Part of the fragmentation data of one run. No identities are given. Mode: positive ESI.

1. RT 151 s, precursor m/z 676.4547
mz,intensity
676.4551,100
616.1784,29
184.0733,19
435.1710,2
659.2864,1
557.1682,1
637.2947,1
616.1349,1
640.4703,1

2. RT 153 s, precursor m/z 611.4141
mz,intensity
611.4151,100
553.2570,8
576.4623,7
524.3750,7
558.4752,3
594.5078,2
551.2823,2
482.2387,1
279.2353,1
266.9906,1
510.3694,1
294.2128,1
59.0642,1

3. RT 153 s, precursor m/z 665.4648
mz,intensity
665.4632,100
100.1133,33
637.3039,4
83.0880,2
447.1677,2
638.3191,2
317.1414,1
184.0741,1
605.2595,1
605.3217,1
446.1674,1
581.2324,1
532.2792,1
655.3450,1

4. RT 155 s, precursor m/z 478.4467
mz,intensity
478.4463,100
88.1133,87
88.0778,9
418.2019,6
418.1774,5
437.1909,2
379.2288,2
266.9977,2
419.2546,2
371.1075,2

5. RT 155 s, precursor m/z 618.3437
mz,intensity
531.2742,100
88.1136,87
119.0859,19
397.2020,12
263.1297,8
88.0776,8
411.1808,6
133.0656,4
307.1196,3
243.1023,2
616.3932,2
235.1498,2

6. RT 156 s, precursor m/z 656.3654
mz,intensity
639.3107,100
583.2493,31
582.2468,9
527.1880,7
638.3077,4
526.1837,4
637.3006,3
581.2428,2
394.0900,1
395.0939,1

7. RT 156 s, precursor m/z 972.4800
mz,intensity
637.3060,100
654.3329,34
972.4808,24
581.2438,15
638.3109,10
655.3332,3
525.1796,3
582.2466,1

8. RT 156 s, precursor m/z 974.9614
mz,intensity
637.3048,100
974.9597,79
659.2865,71
654.3342,20
638.3101,18
581.2421,13
639.3087,8
660.2915,8
966.4454,4
655.3372,4
640.3173,4
582.2456,3
971.8477,2
656.3456,1

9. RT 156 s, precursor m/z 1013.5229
mz,intensity
736.4097,100
637.3055,100
1013.5193,40
654.3339,24
581.2404,12
737.4167,9
638.3070,9
974.9294,7
100.1135,3
655.3374,2
974.4286,2
659.2975,2
525.1861,2
893.2463,1

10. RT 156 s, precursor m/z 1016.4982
mz,intensity
1016.5009,100
659.2871,96
736.4087,70
737.4138,47
660.2902,40
738.4015,3
661.2770,3
637.2979,3
654.3287,3
896.2366,3
740.4215,3
100.1131,3
380.2024,2
738.4364,2

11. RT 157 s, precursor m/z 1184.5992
mz,intensity
531.2745,100
1184.5974,41
548.3004,12
637.3068,7
397.2011,5
411.1811,3
119.0859,2
654.3321,2
307.1187,2
263.1294,1

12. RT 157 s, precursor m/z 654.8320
mz,intensity
637.3052,100
638.3095,95
581.2430,54
582.2473,29
525.1811,17
526.1849,7
337.0247,6
393.0871,5
654.8315,3
469.1181,3
639.3146,1
394.0895,1

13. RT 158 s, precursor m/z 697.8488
mz,intensity
638.3102,100
637.3051,79
659.2870,66
581.2433,25
582.2466,22
697.8472,12
525.1802,6
660.2874,5
526.1830,4
100.1127,3
469.1177,2
337.0219,2
393.0902,2
639.3058,2

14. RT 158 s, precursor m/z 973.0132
mz,intensity
637.3058,100
638.3103,58
654.3328,33
655.3362,18
581.2429,15
582.2471,7
639.3097,4
525.1767,3
656.3387,1

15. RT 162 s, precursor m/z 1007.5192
mz,intensity
369.2990,100
370.3019,97
947.5140,51
371.3065,43
659.2900,17
963.4505,15
887.6687,15
947.3848,15
477.3178,15
947.5403,14
638.3006,13
945.4436,12
637.3173,10
553.2601,8

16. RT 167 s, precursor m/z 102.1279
mz,intensity
102.1296,100
60.0480,38
60.0848,30
58.0685,4
74.0983,2
57.0719,1
72.0826,1
85.0978,1
53.0054,1

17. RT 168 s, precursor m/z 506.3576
mz,intensity
506.3578,100
88.1136,65
377.0916,38
489.2133,31
488.2803,20
471.2166,16
433.1696,16
489.2294,13
88.0779,12
433.1385,10
100.1127,7
321.0198,7
116.1055,7
433.1583,6

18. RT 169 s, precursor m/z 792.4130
mz,intensity
792.4174,100
507.2365,18
641.3303,14
775.3943,12
177.0874,11
732.3374,9
447.2146,8
119.0849,7
730.3354,6
505.2177,6
641.2905,6
371.1539,5
789.8749,5
339.1408,5

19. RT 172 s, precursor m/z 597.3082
mz,intensity
597.3079,100
404.3609,11
59.0635,7
455.1358,4
403.3586,3
562.4935,3
544.3711,3
137.0594,2
537.2844,2
281.2468,2
579.5001,1
561.4897,1
317.2713,1
544.4815,1

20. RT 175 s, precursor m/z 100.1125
mz,intensity
55.0576,100
83.0875,79
100.1140,68
53.0422,4

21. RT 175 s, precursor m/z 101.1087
mz,intensity
84.0900,100
56.0606,71
55.0577,43
59.0634,37
83.0879,6
54.0467,4
60.0452,4
65.9676,4
60.0521,4
56.0851,2
58.0678,1
53.0046,1

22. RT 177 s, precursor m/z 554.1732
mz,intensity
371.1013,100
355.0694,58
223.0626,22
281.0507,21
554.1776,20
537.1517,15
267.0000,14
537.4370,11
207.0323,10
420.1895,8
519.1442,7
419.1823,5
73.0478,3
297.0778,3

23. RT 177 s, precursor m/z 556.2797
mz,intensity
539.2586,100
373.0994,66
357.0669,39
371.2281,25
371.0957,19
159.0825,18
356.0685,17
225.0621,14
372.1106,13
223.0623,13
133.0836,12
266.9971,10
539.1447,10
231.0788,9

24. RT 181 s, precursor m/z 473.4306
mz,intensity
88.1139,100
473.4344,64
59.0623,33
88.0758,24
413.2645,23
306.1862,13
305.1928,11
470.6660,6
413.2969,3
413.3141,3
151.1534,2

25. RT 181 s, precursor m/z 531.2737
mz,intensity
531.2740,100
119.0862,47
397.2007,12
133.0651,9
263.1287,8
411.1819,7
307.1175,5
235.1467,3
243.1015,2
135.0812,1
261.1122,1
237.1620,1
279.1242,1
129.0555,1

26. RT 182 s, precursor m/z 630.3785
mz,intensity
630.3810,100
531.2750,66
100.1135,23
119.0861,13
397.2033,7
263.1290,5
411.1772,3
133.0653,3
307.1187,2
83.0868,2
235.1485,1

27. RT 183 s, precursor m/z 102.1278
mz,intensity
102.1296,100
60.0474,38
60.0844,28
58.0683,4
74.0973,1
72.0853,1
57.0740,1
53.0062,1
74.1042,1
59.8990,1

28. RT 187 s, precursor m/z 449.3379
mz,intensity
367.2812,100
449.3390,71
389.2608,34
59.0629,26
104.9926,8
315.2269,8
243.0180,3
389.2130,2
431.3149,2
432.3380,1
391.3735,1
414.3276,1
407.2652,1
366.2091,1

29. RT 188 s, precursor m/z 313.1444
mz,intensity
149.0237,100
91.0552,75
313.1474,52
205.0854,32
239.0679,10
296.2272,6
254.1492,6
296.1799,3
100.1132,3
253.1973,2
121.0326,2
159.1085,2
296.2734,2
295.2636,2

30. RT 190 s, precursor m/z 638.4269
mz,intensity
638.4247,100
59.0623,16
593.3566,4
621.3132,3
582.2629,3
621.3276,3
419.2402,2
363.1748,2
582.2283,2
526.1895,1
603.4925,1
553.2640,1
603.3862,1
475.3017,1

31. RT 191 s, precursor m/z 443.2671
mz,intensity
323.2269,100
309.2104,23
383.2496,18
383.2853,5
324.2333,1

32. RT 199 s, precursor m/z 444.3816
mz,intensity
444.3880,100
324.2305,83
100.1143,32
59.0645,30
384.2788,26
363.3540,26
427.2956,24
399.2463,23
315.1811,22
427.3152,15
409.3681,12
384.2505,12
199.0762,11
323.2212,11

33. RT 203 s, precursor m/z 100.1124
mz,intensity
55.0579,100
83.0881,75
100.1149,69
53.0426,4

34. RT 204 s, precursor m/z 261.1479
mz,intensity
98.9771,100
140.0001,33
159.0324,29
99.9799,28
159.9992,22
141.0040,17
158.9962,12
220.0910,12
141.0385,11
141.0105,10
160.0457,10
177.0819,9
201.0644,7
88.1119,6

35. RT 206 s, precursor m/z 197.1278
mz,intensity
197.1317,100
113.0349,60
155.0789,43
113.0497,30
152.9255,12
137.1194,9
161.1339,7
155.9859,7
155.1180,6
154.1006,5
141.0927,5
137.1028,5
57.0711,4
113.9500,3

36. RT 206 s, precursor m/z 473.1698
mz,intensity
413.2682,100
414.2661,21
233.1022,21
59.0628,13
175.0705,11
100.1124,6
309.1411,5
266.9944,5
117.0431,4
410.9419,4
413.2368,2
390.2360,2
159.0873,1
133.0146,1

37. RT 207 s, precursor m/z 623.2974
mz,intensity
623.2986,100
59.0634,8
481.2149,8
563.2160,7
563.2448,4
588.5032,3
527.2187,2
425.3313,2
413.2684,1
88.1145,1

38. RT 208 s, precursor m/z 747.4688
mz,intensity
618.3146,100
747.4731,78
674.3783,44
506.1929,43
562.2573,40
730.4294,14
276.0964,13
438.2033,11
177.0908,10
730.4504,9
178.0948,5
600.3032,5
294.1091,4
548.3275,4

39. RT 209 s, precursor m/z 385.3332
mz,intensity
385.3340,100
368.3585,19
88.1141,18
367.3472,8
59.0613,7
368.3907,6
368.2679,6
325.1905,5
286.1475,5
267.1803,5
368.3738,4
101.1131,4
59.0699,3
95.0828,3

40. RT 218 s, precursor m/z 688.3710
mz,intensity
688.3696,100
671.3402,58
551.2838,42
431.2266,24
503.3081,15
391.2792,12
549.2669,11
149.0226,7
285.1682,6
413.2112,5
411.1965,5
105.0744,4
405.1606,4
279.1548,4

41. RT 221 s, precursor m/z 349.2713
mz,intensity
349.2710,100
314.9192,2
113.0596,1
291.1769,1
84.0810,1
114.0701,1
248.1372,1
229.0328,1
195.1529,1
128.9545,1
98.9912,1
149.0243,1
307.1705,1
265.1609,1

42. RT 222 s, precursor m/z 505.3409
mz,intensity
505.3437,100
59.0631,24
470.3595,15
133.0638,9
115.0895,8
447.2341,5
429.3855,5
496.8712,4
488.3648,3
145.1007,1
134.0722,1
447.3699,1
422.2217,1
338.2290,1

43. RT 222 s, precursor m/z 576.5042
mz,intensity
559.4727,100
279.2314,44
523.4556,17
541.4577,16
531.2779,10
397.3379,3
173.1335,3
233.1836,3
263.1342,3
278.2227,3
88.1105,3
417.3707,2
102.1311,2
349.3071,2

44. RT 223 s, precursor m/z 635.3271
mz,intensity
635.3231,100
579.2679,18
523.1992,15
467.1356,5
219.1748,4
163.1120,2
241.1921,2
361.0992,2
335.1760,2
411.0782,1
271.2068,1
279.1174,1
223.0549,1
467.1039,1

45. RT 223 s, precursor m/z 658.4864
mz,intensity
658.4893,100
177.0921,19
459.2562,4
641.3851,4
598.4327,3
559.3004,3
100.1132,2
177.1178,1
133.0621,1
596.2869,1
317.1799,1
221.1177,1
268.1547,1
567.3568,1

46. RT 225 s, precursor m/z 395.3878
mz,intensity
395.3911,100
296.2924,13
350.3406,12
294.1448,12
312.1889,10
123.1163,9
151.0262,9
152.0296,8
150.0275,7
378.3343,6
359.3352,6
69.0697,6
84.0811,6
294.1821,6

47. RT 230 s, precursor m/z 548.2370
mz,intensity
217.1254,100
548.2416,71
531.2748,52
291.1459,41
531.2150,26
175.0616,24
355.0693,21
531.4452,16
489.2475,10
317.1109,10
119.0869,9
159.0879,8
117.0359,7
266.9943,7

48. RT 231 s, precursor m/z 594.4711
mz,intensity
594.4711,100
577.4819,31
279.2287,26
559.4767,23
100.1135,20
477.3877,19
184.0746,9
495.4044,7
577.3936,7
541.4647,6
283.1684,5
523.4461,5
577.5056,4
487.0603,4

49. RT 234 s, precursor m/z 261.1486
mz,intensity
98.9765,100
158.9966,38
201.0606,32
160.0027,19
184.1096,18
141.0040,17
99.9808,15
159.0298,14
160.0413,13
178.0579,12
175.0760,12
150.0661,11
140.0025,10
160.0470,8

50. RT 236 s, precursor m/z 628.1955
mz,intensity
371.1021,100
355.0700,84
628.1959,72
445.1202,26
223.0616,26
429.0894,20
341.0176,20
281.0544,17
267.0032,16
611.3026,9
593.1511,7
241.0742,6
207.0365,5
297.0817,5

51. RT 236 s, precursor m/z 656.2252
mz,intensity
656.2301,100
639.3137,53
583.2529,23
620.4164,14
597.4247,14
639.4935,9
638.3177,9
621.4274,9
595.2784,8
413.2629,7
639.2776,7
611.2862,6
596.3964,6
266.1753,6

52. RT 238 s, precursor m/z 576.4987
mz,intensity
576.4945,100
559.4696,80
279.2319,52
541.4652,10
523.4471,5
447.3492,4
261.2212,3
209.1531,2
174.1474,2
186.1607,2
95.0873,2
137.1320,2
531.2735,2
173.1319,2

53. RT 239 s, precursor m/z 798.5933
mz,intensity
391.2837,100
149.0229,18
780.5519,14
279.1581,7
167.0330,6
184.0726,4
408.3115,3
261.1490,3
113.1333,2

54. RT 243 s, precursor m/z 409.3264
mz,intensity
149.0235,100
392.2893,88
150.0266,48
409.3288,19
167.0339,14
280.1617,10
168.0382,6
279.1603,5
262.1522,4
71.0876,3
113.1336,3
57.0730,2
261.1465,2
114.1354,2

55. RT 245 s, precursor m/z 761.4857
mz,intensity
761.4838,100
219.1748,84
744.4540,11
179.1070,4
688.3943,4
632.3318,2
203.1425,1
576.2697,1
163.1118,1

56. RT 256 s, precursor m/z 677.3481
mz,intensity
677.3473,100
617.1863,46
59.0625,11
579.5281,10
616.2061,9
619.3945,5
543.3755,5
617.3703,4
184.0769,3
617.4153,3
287.1783,2
100.1119,1
617.2610,1

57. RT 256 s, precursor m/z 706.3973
mz,intensity
706.3919,100
88.1124,19
88.0774,2
413.2709,1
689.4714,1
646.4340,1
184.0742,1
607.3077,1

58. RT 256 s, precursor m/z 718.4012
mz,intensity
718.4006,100
100.1122,14
184.0743,9
464.3273,6
701.2358,4
185.0742,2
464.3457,2
700.5576,2
413.2637,1

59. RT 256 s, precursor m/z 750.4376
mz,intensity
343.1555,100
184.0775,61
314.1123,48
291.2291,46
219.1866,40
413.2723,37
104.1064,28

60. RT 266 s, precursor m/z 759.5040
mz,intensity
759.5042,100
219.1741,59
184.0740,17
742.4784,10
177.1277,7
185.0759,2
757.0912,1
686.4069,1
203.1427,1
696.5185,1
647.3533,1
741.5903,1
686.3799,1
655.4031,1

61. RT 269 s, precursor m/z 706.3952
mz,intensity
607.3234,100
88.1141,36
646.3003,33
606.3097,24
102.1301,23
184.0713,20
495.4368,11
605.3271,11
413.2657,9
621.4263,9
316.1580,8
704.1892,8
644.2250,8
671.5226,7

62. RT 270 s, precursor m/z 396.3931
mz,intensity
396.3938,100
59.0632,96
351.3468,12
88.1115,7
338.3447,6
295.1950,4
379.2907,4
309.2221,3
101.0637,3
193.1503,3
309.1903,2
100.1133,2
378.3828,2
297.1880,2

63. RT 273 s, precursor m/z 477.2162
mz,intensity
417.1592,100
335.1783,62
361.0971,45
279.1150,32
271.2057,23
223.0518,19
305.0342,18
215.1426,13
477.2177,8
243.1743,5
213.1643,5
193.0411,3
159.0807,3
147.1173,3

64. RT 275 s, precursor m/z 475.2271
mz,intensity
419.1639,100
475.2266,61
418.1629,28
417.1551,14
363.1006,8
147.0206,6
335.1766,5
361.0939,4
279.1172,4
148.0247,4
229.0036,3
419.2537,2
211.9879,2
362.0947,2

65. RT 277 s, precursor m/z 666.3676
mz,intensity
621.3101,100
666.3676,87
509.1855,12
565.2468,10
453.1240,3
335.1777,3
433.1533,2
279.1143,2
271.2057,2
223.0510,1

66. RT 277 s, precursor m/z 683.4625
mz,intensity
623.3160,100
567.2529,21
622.3126,19
511.1897,18
510.1877,12
566.2473,7
455.1342,4
509.1805,4
683.4551,3
454.1237,3
336.1815,3
337.1830,3
621.3073,2
624.4312,2

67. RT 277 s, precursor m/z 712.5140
mz,intensity
694.3561,100
184.0733,84
88.1138,75
621.3106,61
644.2888,40
89.1176,23
643.2939,17
509.1959,13
125.0059,11
88.0788,8
614.4656,8
90.0783,7
92.0709,6

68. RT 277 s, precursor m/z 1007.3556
mz,intensity
1007.3542,100
895.2308,73
951.2786,21
621.2980,19
963.2533,18
639.3480,10
479.0865,8
643.2914,8
386.9467,6
951.3101,6
945.2883,2

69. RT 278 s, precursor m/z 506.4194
mz,intensity
506.4169,100
88.1128,70
489.3117,24
88.0777,18
433.2444,18
377.1944,15
489.3281,12
428.3606,6
489.4271,5
433.1455,5
471.2324,3
116.1471,3
377.1099,2
489.2005,2

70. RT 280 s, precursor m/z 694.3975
mz,intensity
694.3991,100
579.5348,14
74.0983,10
621.3105,5
509.1776,1

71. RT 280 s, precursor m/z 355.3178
mz,intensity
337.3130,100
338.3404,51
295.1339,9
95.0890,8
254.1144,8
249.2534,8
57.0716,7
135.1146,6
109.1028,5
102.0870,5
71.0844,4
71.0927,4
267.2760,4
69.0677,4

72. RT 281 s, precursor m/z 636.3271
mz,intensity
621.3091,100
619.2796,38
509.1971,37
619.2932,36
636.3234,23
565.2117,20
563.2253,15
509.1477,14
565.2418,10
509.1748,9

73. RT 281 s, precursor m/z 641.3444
mz,intensity
624.3198,100
641.3466,20
568.2568,17
512.1951,17
511.1919,11
567.2535,6
623.3165,6
455.1292,3
456.1314,3
510.1869,3
337.1855,2
336.1826,2
280.1196,2
223.0516,2

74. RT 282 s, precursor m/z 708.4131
mz,intensity
708.4105,100
88.1138,46
621.3100,11
706.1483,5
509.1869,1
565.2499,1

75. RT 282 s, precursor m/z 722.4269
mz,intensity
722.4250,100
621.3112,65
102.1294,41
100.1140,7
509.1860,5
623.3149,5
565.2478,4
101.1155,3
622.3157,2
720.1235,2
453.1245,1
433.1537,1
335.1782,1
60.0844,1

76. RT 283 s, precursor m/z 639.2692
mz,intensity
622.3126,100
566.2501,37
510.1880,27
509.1847,18
565.2483,11
454.1263,11
336.1813,10
621.3114,9
335.1776,8
453.1226,8
279.1148,7
272.2095,6
280.1183,6
223.0517,6

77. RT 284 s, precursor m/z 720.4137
mz,intensity
720.4134,100
621.3104,26
100.1131,21
184.0730,3
718.1166,2
83.0869,2
509.1855,2
565.2483,2
55.0574,1
433.1552,1

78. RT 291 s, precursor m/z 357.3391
mz,intensity
339.3240,100
267.2670,20
88.1151,19
340.3298,16
100.1138,13
340.3596,9
296.9849,9
340.1769,9
123.1158,8
95.0876,8
102.1306,7
111.1173,7
81.0720,6
213.1149,6

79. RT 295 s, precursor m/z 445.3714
mz,intensity
445.3696,100
428.3665,38
165.0884,11
289.2914,10
403.3523,9
427.3560,7
217.1275,6
385.0016,5
205.1183,5
417.3626,5
417.3802,4
385.3462,4
249.1788,4
139.0784,4

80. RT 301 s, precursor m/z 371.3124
mz,intensity
59.0640,100
129.0543,92
88.1117,84
100.1138,64
371.3083,54
354.1880,39
354.3083,39
354.3471,38
101.0594,36
284.1671,26
284.1980,26
102.1263,26
354.3667,19
147.0610,12

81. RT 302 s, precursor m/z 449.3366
mz,intensity
449.3383,100
59.0629,62
350.3416,20
366.2048,1
354.9568,1

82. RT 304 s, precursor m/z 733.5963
mz,intensity
675.5444,100
184.0739,27
733.5958,18

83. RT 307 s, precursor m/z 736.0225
mz,intensity
698.5162,100
705.9885,92
184.0738,85
736.0299,67
736.0143,58
591.4907,48
697.5275,39
678.4993,39
632.2609,37
595.4740,36
104.1083,35
676.5320,26
675.5191,26
639.4732,25

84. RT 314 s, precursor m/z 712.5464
mz,intensity
701.5588,100
712.5408,56
184.0733,34
664.4700,33
540.4733,20
702.5638,9
695.5043,5
500.4855,3
677.4924,3
518.4984,2
683.5319,2
665.4757,2
665.4546,2
262.2477,1

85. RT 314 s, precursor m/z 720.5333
mz,intensity
720.5356,100
500.4820,7
621.3447,6
690.9959,6
518.4898,5
184.0742,4
680.4354,2
691.5021,2
100.1130,2
461.7935,1
654.4192,1
185.0771,1
280.2650,1
718.2437,1

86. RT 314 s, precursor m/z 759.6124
mz,intensity
701.5575,100
184.0732,24
759.6075,20
683.5494,1

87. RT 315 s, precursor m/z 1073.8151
mz,intensity
723.5392,100
1073.8126,63
664.4672,12
724.5433,10
540.4751,4
665.4728,1

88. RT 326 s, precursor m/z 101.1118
mz,intensity
101.1119,100
84.0919,31
56.0601,28
59.0639,24
55.0572,14
60.0493,2
83.0953,1

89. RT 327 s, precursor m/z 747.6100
mz,intensity
689.5580,100
747.6036,45
184.0727,29
687.3497,1

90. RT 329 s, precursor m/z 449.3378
mz,intensity
449.3373,100
59.0630,49
350.3422,12
150.0233,1
149.0213,1
151.0296,1
71.0852,1
431.4004,1

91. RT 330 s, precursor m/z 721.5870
mz,intensity
721.5811,100
184.0735,30
185.0753,3
186.0793,1
703.5651,1
125.0005,1

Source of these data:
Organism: Homo sapiens
Clinical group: scleroderma with PAH
Treatment: rest
Method: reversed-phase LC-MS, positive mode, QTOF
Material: plasma
Dataset: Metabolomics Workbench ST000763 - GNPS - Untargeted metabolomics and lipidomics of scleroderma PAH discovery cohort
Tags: Metabolomics Workbench, ST000763, MS analysis
Repository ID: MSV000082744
